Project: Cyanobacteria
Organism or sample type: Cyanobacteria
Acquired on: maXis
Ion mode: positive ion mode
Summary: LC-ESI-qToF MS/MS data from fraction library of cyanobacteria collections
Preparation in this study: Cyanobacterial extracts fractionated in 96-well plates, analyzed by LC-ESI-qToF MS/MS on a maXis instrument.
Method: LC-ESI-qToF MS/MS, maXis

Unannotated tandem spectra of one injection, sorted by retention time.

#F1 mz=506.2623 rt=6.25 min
506.2628 1.00
192.1035 0.32
437.2362 0.14
279.1972 0.13
503.8252 0.12
448.3192 0.11
250.1133 0.10
113.0591 0.09
384.2127 0.09
164.1105 0.09
131.0302 0.09
190.9218 0.09
473.0638 0.08
414.4701 0.08
266.9079 0.08
95.0847 0.08
292.2359 0.08
426.3655 0.08
150.0945 0.07
398.2661 0.07
385.0988 0.07
416.3482 0.07
425.8807 0.07
504.3080 0.07
435.2220 0.07
499.9138 0.07
232.0934 0.07
268.9309 0.07

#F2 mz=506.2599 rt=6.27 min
506.2622 1.00
192.0992 0.10
164.1062 0.07
434.2465 0.06
193.1062 0.05
443.3005 0.05
441.2174 0.05
254.1458 0.05
126.0929 0.04
222.1301 0.04
304.8941 0.04
192.1200 0.04
150.0897 0.04
470.2802 0.04
474.5151 0.04
451.2486 0.04
138.0920 0.04
108.0806 0.04
371.1667 0.04
397.1905 0.04
437.2407 0.04
469.7322 0.04
419.1470 0.04
475.2003 0.04
481.1322 0.04
503.8285 0.04
151.0568 0.04
210.0078 0.04

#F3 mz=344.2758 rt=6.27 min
326.2689 1.00
344.2767 0.36
251.2362 0.17
308.2558 0.17
327.2709 0.17
233.2226 0.16
163.1510 0.16
121.0992 0.15
149.1305 0.14
179.8478 0.12
111.1188 0.11
122.1088 0.11
177.1691 0.11
97.1040 0.10
135.1175 0.10
170.9238 0.10
123.1159 0.10
328.2729 0.10
301.1489 0.10
204.9794 0.09
282.9142 0.09
269.2444 0.09
287.3099 0.09
252.2488 0.09
265.1938 0.09
267.1323 0.09
139.1371 0.08
232.9796 0.08

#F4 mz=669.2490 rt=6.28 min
669.2570 1.00
582.2487 0.33
567.2275 0.23
553.2504 0.18
583.2530 0.15
554.2476 0.14
521.2233 0.12
566.2455 0.12
552.2391 0.11
581.2387 0.11
517.1840 0.10
667.2399 0.09
539.2332 0.09
271.1123 0.09
544.6558 0.09
535.2073 0.09
565.2043 0.08
518.1876 0.08
580.2233 0.08
506.2214 0.08
504.2083 0.07
568.2382 0.07
569.2396 0.07
216.9284 0.07
412.2001 0.07
163.1484 0.07
547.7070 0.07
226.9600 0.06

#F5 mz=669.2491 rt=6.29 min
669.2540 1.00
582.2471 0.25
583.2510 0.12
667.2397 0.11
567.2246 0.10
553.2426 0.10
554.2482 0.06
568.2261 0.04
565.2440 0.04
533.2241 0.03
539.2277 0.03
540.2302 0.03
566.2426 0.02
523.2311 0.02
504.2113 0.02
518.1878 0.02
555.2541 0.02
666.2343 0.02
610.2331 0.02
335.1565 0.02
521.2158 0.02
511.2277 0.02
595.2604 0.02
581.2443 0.02
595.2186 0.02
637.2314 0.02
364.1413 0.02
534.2278 0.02

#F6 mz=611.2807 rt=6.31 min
611.2849 1.00
596.2590 0.14
597.2656 0.10
496.2359 0.08
495.2421 0.07
567.2570 0.06
511.2527 0.06
525.2374 0.05
524.2424 0.04
568.2590 0.04
609.3815 0.04
509.2260 0.04
209.0543 0.04
242.9263 0.04
253.0777 0.04
528.1086 0.04
609.1619 0.04
379.2045 0.04
608.6456 0.04
608.8076 0.04
539.2276 0.03
261.1520 0.03
334.2207 0.03
507.2610 0.03
540.1412 0.03
127.1455 0.03
409.6827 0.03
549.3107 0.03

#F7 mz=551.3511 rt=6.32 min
551.3538 1.00
465.2448 0.12
373.0250 0.10
291.1653 0.07
115.9641 0.07
407.1808 0.06
143.0686 0.06
128.9585 0.06
148.0437 0.06
231.1333 0.06
235.1660 0.06
288.1540 0.06
493.2885 0.06
176.1200 0.06
270.9814 0.06
461.9230 0.06
536.2029 0.06
531.3747 0.05
155.0679 0.05
164.9891 0.05
214.9164 0.05
251.0933 0.05
264.1646 0.05
404.2744 0.05
482.2681 0.05
185.0957 0.05
338.9016 0.05
510.5025 0.05

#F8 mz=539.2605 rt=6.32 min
539.2662 1.00
493.2634 0.28
521.2497 0.16
451.2176 0.16
511.2689 0.16
512.2618 0.15
537.2495 0.12
369.1986 0.10
522.2567 0.09
470.2458 0.08
475.2548 0.08
450.2516 0.08
480.4884 0.08
360.8862 0.07
480.2202 0.07
200.9560 0.07
434.2350 0.07
163.0722 0.07
222.8961 0.07
471.1440 0.07
514.6525 0.07
313.1721 0.06
535.5717 0.06
463.2415 0.06
489.4804 0.06
150.9712 0.06
449.2393 0.06
480.9883 0.06

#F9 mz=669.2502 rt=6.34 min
669.2562 1.00
582.2476 0.15
553.2478 0.11
567.2256 0.07
554.2457 0.07
583.2495 0.05
523.2345 0.05
539.2261 0.04
568.2265 0.04
667.2438 0.03
525.2043 0.02
584.2610 0.02
565.2437 0.02
534.2234 0.02
555.2562 0.02
533.2198 0.02
506.2341 0.02
518.1904 0.02
538.2228 0.02
667.6093 0.01
655.2327 0.01
551.2322 0.01
609.2280 0.01
524.2344 0.01
372.1415 0.01
637.2321 0.01
535.1893 0.01
495.2641 0.01

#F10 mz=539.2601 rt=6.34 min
539.2640 1.00
521.2628 0.17
493.2645 0.13
522.2567 0.12
511.2712 0.12
494.2657 0.11
498.4917 0.10
437.2384 0.09
434.2445 0.09
433.2396 0.09
475.2372 0.09
280.1027 0.08
260.1620 0.07
456.2473 0.07
462.2526 0.07
536.4520 0.07
492.2477 0.07
480.4894 0.07
508.8043 0.07
156.1380 0.06
249.1450 0.06
465.2220 0.06
482.2071 0.06
254.1745 0.06
410.1825 0.06
452.1965 0.06
499.0068 0.06
510.2779 0.06

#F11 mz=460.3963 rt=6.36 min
460.3971 1.00
144.1013 0.08
458.4072 0.06
159.0762 0.06
224.0803 0.05
393.1905 0.05
458.2686 0.05
260.9265 0.05
418.8252 0.05
141.0523 0.05
206.9703 0.05
412.8268 0.05
163.1179 0.05
458.1779 0.05
144.9986 0.04
183.9952 0.04
313.2107 0.04
391.2749 0.04
236.1467 0.04
447.1107 0.04
303.2249 0.04
383.9554 0.04
420.1786 0.04
441.2718 0.04
219.0896 0.04
337.1607 0.03

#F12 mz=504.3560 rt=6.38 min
421.2225 1.00
381.1891 0.95
485.3456 0.89
359.2185 0.82
356.8143 0.78
398.2702 0.71
474.2551 0.66
142.1369 0.65
202.2389 0.65
432.2212 0.63
336.8310 0.62
470.2802 0.62
226.0958 0.61
144.0774 0.59
269.2216 0.59
319.1846 0.59
215.0943 0.58
340.1448 0.58
321.1540 0.57
360.2210 0.56
350.8804 0.54
369.1641 0.54
206.0208 0.53
338.8393 0.53
412.6570 0.53
192.0995 0.51
308.1626 0.51
144.9267 0.49

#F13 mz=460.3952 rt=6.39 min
460.4001 1.00
419.1889 0.02
103.0404 0.01
144.1003 0.01
458.2530 0.01
345.0699 0.01
411.8121 0.01
441.3185 0.01
133.0923 0.01
254.1425 0.01
361.7144 0.01
221.1729 0.01
178.9787 0.01
192.0288 0.01
199.0991 0.01
436.6679 0.01
363.1808 0.01
390.0394 0.01
243.0006 0.01
236.1490 0.01
339.1615 0.01
352.0854 0.01
400.0314 0.01
448.3342 0.01
319.8782 0.01
347.4142 0.01
162.1154 0.01
395.2332 0.01

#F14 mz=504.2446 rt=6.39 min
504.2491 1.00
171.0643 0.08
165.0895 0.08
444.2246 0.06
502.3956 0.06
133.0840 0.05
121.0685 0.05
149.0940 0.05
398.2818 0.05
435.2504 0.05
124.0761 0.05
156.0806 0.04
145.1064 0.04
440.9496 0.04
220.9451 0.04
147.0813 0.04
349.1785 0.04
433.1234 0.04
267.1322 0.04
421.2275 0.04
474.7447 0.04
502.3150 0.04
264.9442 0.04
271.1483 0.04
359.2056 0.04
180.0987 0.04
424.2433 0.04
260.1938 0.03

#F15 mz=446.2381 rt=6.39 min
446.2414 1.00
334.9377 0.07
147.0813 0.06
244.2805 0.06
313.1401 0.06
425.3262 0.06
443.7417 0.06
215.0358 0.06
234.0653 0.05
326.2636 0.05
444.2407 0.05
208.9419 0.05
402.1200 0.05
420.7170 0.05
386.2556 0.05
349.0520 0.04
371.1282 0.04
433.2187 0.04
444.3044 0.04

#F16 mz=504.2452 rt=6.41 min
504.2483 1.00
502.3716 0.03
444.2274 0.02
485.3475 0.02
291.2298 0.02
163.0797 0.01
403.0428 0.01
465.1944 0.01
163.9987 0.01
359.2044 0.01
121.0686 0.01
502.4671 0.01
246.1320 0.01
287.1380 0.01
177.1066 0.01
363.6706 0.01
209.1177 0.01
215.1032 0.01
272.0866 0.01
111.0388 0.01
187.0314 0.01
339.1538 0.01
417.3196 0.01
502.3372 0.01
445.2233 0.01
502.1906 0.01
133.0822 0.01
226.9556 0.01

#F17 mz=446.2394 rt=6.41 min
446.2432 1.00
339.1559 0.06
364.9812 0.05
367.1479 0.04
443.2391 0.04
159.1164 0.04
400.2866 0.04
307.2341 0.04
298.2480 0.04
336.1311 0.04
379.8754 0.04
337.1380 0.03
379.2085 0.03
302.1826 0.03
288.9620 0.03
333.0175 0.03
358.1428 0.03

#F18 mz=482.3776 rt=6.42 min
482.3785 1.00
450.2419 0.57
395.3124 0.54
452.2382 0.48
390.2234 0.26
131.0497 0.24
396.3212 0.23
408.2264 0.21
226.0634 0.19
167.0235 0.17
451.2390 0.15
116.0713 0.12
143.0853 0.12
193.0923 0.12
185.0551 0.12
233.9620 0.12
170.9317 0.11
339.7009 0.11
410.2393 0.11
359.2102 0.11
299.2077 0.10
107.1001 0.10
143.0448 0.10
247.0196 0.10
324.1392 0.10
423.3110 0.10
409.1592 0.10
444.7740 0.10

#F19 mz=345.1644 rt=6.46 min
345.1663 1.00
224.1367 0.06
197.9035 0.06
296.1615 0.05
332.1098 0.05
135.0751 0.05
307.2651 0.05
141.8499 0.05
286.3255 0.05
259.2027 0.05
129.0714 0.05
194.9551 0.04
232.0963 0.04
269.1854 0.04
326.2672 0.04
277.9215 0.04
272.1651 0.04
307.2023 0.04

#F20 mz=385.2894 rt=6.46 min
385.2907 1.00
297.1831 0.11
300.1618 0.10
330.3349 0.10
383.2066 0.10
190.9189 0.09
255.1175 0.09
189.1575 0.09
319.8959 0.09
366.2899 0.09
149.1329 0.09
205.1588 0.09
217.1980 0.09
217.1570 0.08
340.9709 0.08
374.7449 0.08
294.8477 0.08
179.1518 0.07
345.1630 0.05

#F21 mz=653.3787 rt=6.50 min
653.3871 1.00
345.1653 0.14
602.2497 0.13
346.2690 0.11
541.6872 0.10
604.0632 0.10
214.1118 0.10
331.2284 0.10
385.1887 0.09
620.1448 0.09
245.1057 0.09
343.1281 0.09
590.3089 0.09
644.2288 0.09
346.1579 0.08
586.1528 0.08
159.0837 0.08
547.2299 0.08
303.1971 0.08
327.2316 0.08
368.8544 0.08
568.2462 0.08
637.4322 0.08
650.2119 0.08
205.1020 0.08
564.7598 0.08
609.4019 0.08
637.7890 0.08

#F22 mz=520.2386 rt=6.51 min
520.2438 1.00
241.9532 0.06
158.9256 0.06
276.1594 0.05
508.0142 0.05
284.1609 0.04
504.6911 0.04
518.2663 0.04
164.0623 0.04
203.9094 0.04
258.9594 0.04
389.3010 0.04
165.0683 0.04
238.1573 0.04
360.8899 0.04
357.0850 0.04
125.1293 0.04
348.1863 0.04
499.0464 0.04
296.8334 0.03
335.1855 0.03
309.8559 0.03
453.1743 0.03
485.0298 0.03
517.3369 0.03
373.1556 0.03
502.3018 0.03
517.3836 0.03

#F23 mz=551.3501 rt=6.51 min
551.3536 1.00
425.2121 0.16
538.2416 0.11
133.9787 0.11
231.1060 0.10
342.8627 0.10
521.3019 0.10
194.9246 0.09
209.1233 0.09
544.4329 0.09
383.9670 0.09
481.2214 0.09
494.2296 0.09
507.5388 0.09
287.1345 0.09
496.2325 0.09
549.7631 0.09
115.9619 0.09
530.5123 0.09
483.2869 0.08
542.6882 0.08
331.1386 0.08
496.4888 0.08
155.0703 0.08
271.1681 0.08
530.7324 0.08
287.1682 0.08
487.2459 0.08

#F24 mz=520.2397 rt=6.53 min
520.2443 1.00
518.3669 0.01
164.0663 0.01
432.2212 0.01
433.2212 0.01
517.2930 0.01

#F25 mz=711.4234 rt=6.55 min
711.4261 1.00
303.1892 0.11
431.2619 0.09
473.1632 0.09
201.0941 0.08
285.2290 0.08
562.1799 0.08
505.2947 0.08
223.0535 0.08
293.0874 0.08
564.9487 0.08
681.2797 0.08
685.7233 0.07
288.9178 0.07
428.2743 0.07
279.1905 0.07
364.8668 0.07
376.2491 0.07
433.1732 0.07
475.2522 0.07
501.2133 0.07
581.2383 0.07
634.0947 0.07
650.2844 0.07
282.1781 0.07
313.2775 0.07
414.7982 0.07
596.2325 0.07

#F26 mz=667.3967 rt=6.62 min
667.4058 1.00
648.4517 0.18
303.1831 0.14
650.4431 0.11
241.1118 0.11
132.9899 0.11
207.9764 0.10
649.4445 0.10
398.2342 0.10
175.1097 0.10
187.0966 0.10
287.2457 0.09
436.8302 0.09
355.1469 0.09
123.1137 0.09
202.0803 0.09
505.2321 0.09
133.1139 0.08
183.0946 0.08
483.1812 0.08
385.0635 0.08
369.0186 0.08
460.4140 0.08
500.1965 0.07
515.9081 0.07
155.0876 0.07
219.2060 0.07
444.3415 0.07

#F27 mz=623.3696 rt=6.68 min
623.3714 1.00
598.1539 0.14
249.1072 0.13
359.2131 0.13
604.3567 0.13
97.0589 0.12
609.3331 0.11
447.2075 0.11
254.1046 0.10
445.2105 0.10
213.0821 0.10
486.8814 0.09
227.9551 0.09
349.2865 0.09
389.8706 0.08
485.4070 0.08
553.2640 0.08
607.3940 0.08
554.9459 0.08
604.7726 0.08
621.2803 0.08
173.0773 0.07
301.1421 0.07
400.2546 0.07
621.4541 0.07

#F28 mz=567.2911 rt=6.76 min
567.2950 1.00
421.2394 0.19
565.3658 0.16
494.2677 0.14
422.2445 0.13
493.2579 0.11
518.8005 0.10
478.2287 0.09
460.1489 0.09
479.2334 0.09
486.3013 0.09
479.2682 0.08
547.2548 0.08
559.3470 0.08
465.2379 0.08
253.1344 0.07
495.2648 0.07
548.2469 0.07
351.2566 0.07
497.2912 0.07
136.0831 0.07
301.1486 0.07
407.2292 0.07
174.0787 0.07
296.3464 0.07
436.2478 0.07
114.8927 0.07
428.7108 0.07

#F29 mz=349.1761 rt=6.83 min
349.1794 1.00
243.1341 0.09
217.1512 0.08
326.1451 0.07
201.0913 0.07
305.2382 0.07
309.1871 0.07
227.0634 0.07
346.2689 0.07
232.9401 0.06
270.1824 0.06
328.9475 0.06
128.9539 0.06
318.1613 0.06
331.7256 0.06
213.0501 0.05
241.2077 0.05
230.9577 0.05
240.2442 0.05
308.2115 0.05

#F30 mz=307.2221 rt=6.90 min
307.2237 1.00
305.2085 0.34
305.1559 0.33
178.9734 0.04
169.0842 0.04
198.0716 0.04
291.1991 0.03
192.9401 0.03
217.8968 0.03
143.0900 0.03
207.1421 0.03
265.9430 0.03
137.0275 0.03
237.2244 0.03
227.8799 0.03
225.1182 0.03
272.8886 0.03
240.9790 0.03
245.1181 0.03
287.1917 0.03
289.7845 0.03
291.2636 0.03
267.1615 0.03
260.7721 0.03
289.2122 0.03
117.0683 0.02
269.2280 0.02
290.8799 0.02

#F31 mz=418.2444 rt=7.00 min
418.2504 1.00
415.2850 0.10
267.1681 0.09
366.1683 0.09
337.9679 0.09
384.7318 0.09
133.0887 0.08
230.8791 0.08
323.0793 0.08
163.1459 0.08
382.8446 0.07
343.1134 0.07
119.0882 0.07
416.2253 0.07
300.9141 0.07
346.2097 0.07
255.0350 0.07
288.9179 0.07
230.1509 0.07
357.9618 0.07
379.8985 0.07
415.3661 0.07
209.1118 0.06
282.8941 0.06
416.3875 0.06
386.2245 0.06
351.2532 0.06
384.2166 0.06

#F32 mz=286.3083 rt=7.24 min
286.3088 1.00
284.2974 0.10
202.1145 0.08
197.1373 0.05
214.1323 0.05
184.9225 0.05
247.1322 0.05
284.3328 0.05
111.1164 0.05
253.1950 0.05
211.1257 0.05
227.1986 0.05
282.7437 0.05
220.9291 0.04

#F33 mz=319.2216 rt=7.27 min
319.2257 1.00
317.2074 0.18
287.2012 0.11
135.1215 0.09
275.1021 0.08
151.1107 0.08
272.9080 0.08
275.2440 0.08
171.1399 0.07
316.2225 0.07
136.0369 0.07
165.1246 0.07
168.0530 0.07
169.9262 0.07
317.0265 0.07
177.0881 0.07
271.9356 0.07
280.0460 0.07
238.1205 0.06
229.1978 0.06
300.1138 0.06
236.1131 0.06
301.1318 0.06
206.2380 0.06
209.1579 0.06
225.1721 0.06
311.1712 0.06
317.3242 0.06

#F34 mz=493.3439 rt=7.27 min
493.3477 1.00
335.1820 0.11
240.8741 0.11
114.0921 0.10
491.7993 0.09
216.1026 0.09
391.8814 0.09
447.3408 0.09
282.0346 0.09
361.2341 0.09
475.3411 0.09
314.1590 0.08
490.8039 0.08
200.9701 0.08
288.9170 0.08
479.3311 0.08
342.2514 0.08
448.3531 0.08
491.3052 0.08
119.9543 0.08
361.6541 0.08
280.9293 0.07
283.8357 0.07
346.2802 0.07
415.2000 0.07
305.2071 0.07
357.9205 0.07

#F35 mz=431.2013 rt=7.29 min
431.2033 1.00
226.9526 0.19
283.9462 0.09
403.1265 0.08
254.0664 0.07
314.8083 0.07
365.8484 0.07
429.1686 0.07
177.1091 0.07
428.2332 0.07
416.2507 0.07
380.2360 0.07
429.3195 0.07
388.2061 0.07
265.2230 0.06
283.1787 0.06
326.8931 0.06
363.2605 0.06
158.9607 0.06
202.0549 0.06
310.1572 0.06
245.1149 0.06
283.1227 0.06
429.0779 0.06
413.3156 0.05
415.2534 0.05
429.6842 0.05
202.7911 0.05

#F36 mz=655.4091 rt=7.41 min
655.4183 1.00
653.4054 0.27
653.2540 0.25
618.3533 0.18
652.2394 0.12
634.6613 0.11
275.1416 0.11
123.9454 0.11
515.3163 0.11
579.1674 0.11
379.9411 0.10
313.0170 0.10
529.1505 0.10
582.7029 0.10
307.1851 0.10
474.2376 0.10
351.2793 0.09
619.2578 0.09
646.6658 0.09
638.1106 0.09
317.2035 0.09
581.3584 0.09
609.7457 0.09
610.7684 0.09
611.1791 0.09
613.4470 0.09
174.0264 0.08
220.0379 0.08

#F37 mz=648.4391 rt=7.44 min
648.4421 1.00
266.1360 0.16
176.0685 0.07
169.0836 0.06
170.0849 0.05
349.2684 0.05
365.1483 0.04
409.1670 0.04
351.2681 0.04
200.0991 0.04
315.1721 0.03
440.2438 0.03
158.9632 0.03
445.8952 0.03
220.9303 0.03
322.1605 0.03
335.1964 0.03
615.1488 0.03
618.8771 0.03
288.1234 0.03
646.2905 0.03
209.1003 0.03
161.0932 0.03
313.2811 0.03
361.3058 0.03
459.4238 0.03
169.1694 0.03
177.0747 0.03

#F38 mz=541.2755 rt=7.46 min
541.2770 1.00
423.2243 0.12
437.2325 0.11
329.1640 0.11
245.0806 0.10
508.5120 0.10
407.1926 0.10
495.2609 0.10
282.1380 0.10
452.2086 0.10
480.8308 0.10
453.2484 0.09
192.0757 0.09
499.4998 0.09
174.0342 0.08
539.2750 0.08
513.2907 0.08
538.9388 0.08
378.0656 0.08
436.2249 0.08
498.4861 0.08
509.2548 0.08
517.3376 0.08
278.9012 0.08
408.2254 0.08
424.2351 0.08
424.8379 0.07
476.1464 0.07

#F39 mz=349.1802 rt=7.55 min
335.2927 1.00
349.1827 0.29
123.1137 0.11
95.0866 0.10
109.1007 0.10
279.2360 0.10
336.3015 0.09
137.1303 0.08
321.2503 0.08
219.9523 0.07
132.8270 0.07
175.1546 0.07
207.1565 0.07
123.0806 0.07
153.1309 0.06
162.0749 0.06
347.2118 0.06
324.2502 0.06
307.2973 0.06
256.2697 0.06
304.1613 0.06
216.0967 0.06
299.2833 0.06
334.3044 0.06
347.2519 0.06
347.1176 0.05
237.1846 0.05
347.1774 0.05

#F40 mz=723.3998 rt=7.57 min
373.1986 1.00
374.3026 0.66
374.2022 0.21
375.3060 0.20
375.2042 0.06

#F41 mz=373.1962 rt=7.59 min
373.2003 1.00
166.0824 0.01

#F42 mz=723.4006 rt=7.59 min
373.1992 1.00
374.2005 0.27
374.3026 0.20

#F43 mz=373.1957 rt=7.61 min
373.1994 1.00
249.9497 0.01
371.1576 0.01
355.7061 0.01
252.1161 0.01
220.9984 0.01
135.1215 0.01
179.0161 0.01
337.1122 0.01
278.2635 0.01
371.2089 0.01
285.7769 0.01
317.6787 0.01
210.0511 0.01
286.9928 0.01
325.0857 0.01
338.2021 0.01
325.2687 0.01
149.1330 0.01
225.0555 0.01
369.1755 0.01
186.1640 0.01
234.1263 0.01
283.2591 0.01
371.2607 0.01

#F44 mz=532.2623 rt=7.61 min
532.2675 1.00
530.3145 0.27
161.0985 0.21
243.0935 0.14
370.6876 0.10
529.6371 0.10
524.8615 0.10
335.2293 0.09
198.0912 0.08
204.1055 0.08
237.1386 0.07
461.2516 0.07
228.2195 0.07
236.1436 0.07
188.1052 0.07
265.0383 0.07
279.1607 0.07
183.0623 0.07
507.7675 0.07
527.1758 0.07
503.2256 0.07
529.8284 0.07
361.0222 0.07
458.4007 0.07
529.2753 0.07
409.2114 0.06
519.5130 0.06
524.2324 0.06

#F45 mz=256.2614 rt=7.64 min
256.2642 1.00
133.1002 0.10
254.1872 0.09
224.2085 0.06
251.1469 0.06
102.0911 0.06
203.1400 0.06
207.0964 0.06
205.1049 0.05
125.1315 0.05
165.1553 0.05
213.1373 0.05
213.9226 0.05
214.2458 0.04
96.9334 0.04
157.1218 0.04
217.0223 0.04
161.1716 0.04
185.9198 0.04

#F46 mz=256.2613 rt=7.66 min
256.2643 1.00
102.0931 0.04
142.1251 0.02
165.1644 0.02
189.1671 0.02
217.0839 0.02
204.0602 0.02
236.1315 0.02
113.1354 0.02
137.1302 0.02
195.1415 0.02
213.9837 0.02
240.2536 0.02
219.2180 0.02
200.2175 0.02
205.2218 0.02
234.2330 0.02
151.0202 0.02
254.1808 0.02
238.2465 0.02
99.0811 0.01
155.8745 0.01

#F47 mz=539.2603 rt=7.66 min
539.2643 1.00
521.2525 0.35
493.2605 0.28
494.2657 0.26
537.2502 0.23
536.2419 0.12
536.3227 0.12
447.2096 0.11
451.2084 0.11
475.2625 0.09
476.2489 0.09
522.2549 0.09
227.9972 0.08
434.2407 0.08
434.2709 0.08
452.2244 0.08
261.2610 0.08
339.3012 0.07
510.5072 0.07
208.0455 0.07
253.0272 0.07
511.5870 0.07
474.2249 0.07
479.2441 0.07
498.9934 0.07
249.7516 0.07
335.9951 0.07
423.2174 0.07

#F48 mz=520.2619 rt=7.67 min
520.2676 1.00
205.1192 0.28
486.2450 0.11
510.8670 0.10
461.0253 0.10
166.0261 0.09
380.1315 0.09
246.1114 0.09
431.3777 0.09
432.7967 0.09
321.2076 0.08
485.2888 0.08
206.1248 0.08
254.1428 0.08
473.8046 0.08
518.2892 0.08
518.3499 0.08
317.2016 0.08
486.7894 0.08
145.0514 0.07
180.0348 0.07
181.0832 0.07
486.2892 0.07
346.1729 0.07
517.3705 0.07
245.1139 0.07
431.3468 0.06
345.1655 0.06

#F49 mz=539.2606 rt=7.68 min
539.2654 1.00
521.2509 0.13
537.2449 0.11
493.2587 0.08
511.2695 0.07
522.2551 0.07
536.2372 0.05
523.2538 0.04
449.2343 0.03
475.2496 0.03
420.2289 0.03
509.2543 0.03
433.2403 0.03
451.2148 0.03
494.2602 0.03
434.2487 0.02
405.2053 0.02
421.2603 0.02
489.4979 0.02
447.2264 0.02
462.2336 0.02
477.1873 0.02
463.2139 0.02
476.2698 0.02
537.3639 0.02
450.2322 0.02
510.2564 0.02
435.2528 0.02

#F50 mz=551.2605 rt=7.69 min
551.2660 1.00
533.2516 0.23
523.2697 0.10
534.2573 0.08
463.2110 0.08
549.2797 0.07
461.2394 0.06
460.2360 0.05
522.2261 0.05
477.2375 0.05
478.2362 0.05
436.2233 0.04
537.2310 0.04
494.2632 0.04
495.2779 0.04
449.1889 0.04
548.2736 0.04
477.2697 0.04
448.2230 0.04
505.2099 0.03
449.2289 0.03
535.2681 0.03
505.2600 0.03
546.7015 0.03
390.3148 0.03
429.2059 0.03
512.2487 0.03
188.0998 0.03

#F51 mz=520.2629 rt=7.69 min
520.2664 1.00
245.1156 0.12
205.1216 0.11
486.7804 0.09
502.2037 0.07
395.2335 0.06
136.1321 0.06
111.1163 0.06
445.9079 0.06
183.9925 0.06
517.2429 0.06
359.6810 0.06
227.0784 0.05
267.8484 0.05
246.1413 0.05
298.1407 0.05
374.8029 0.05
143.0305 0.05
165.1680 0.05
310.0732 0.05
458.2430 0.05
518.3764 0.05
327.9737 0.05
209.1895 0.05
323.1759 0.05
360.9126 0.05
206.1190 0.04
345.1496 0.04
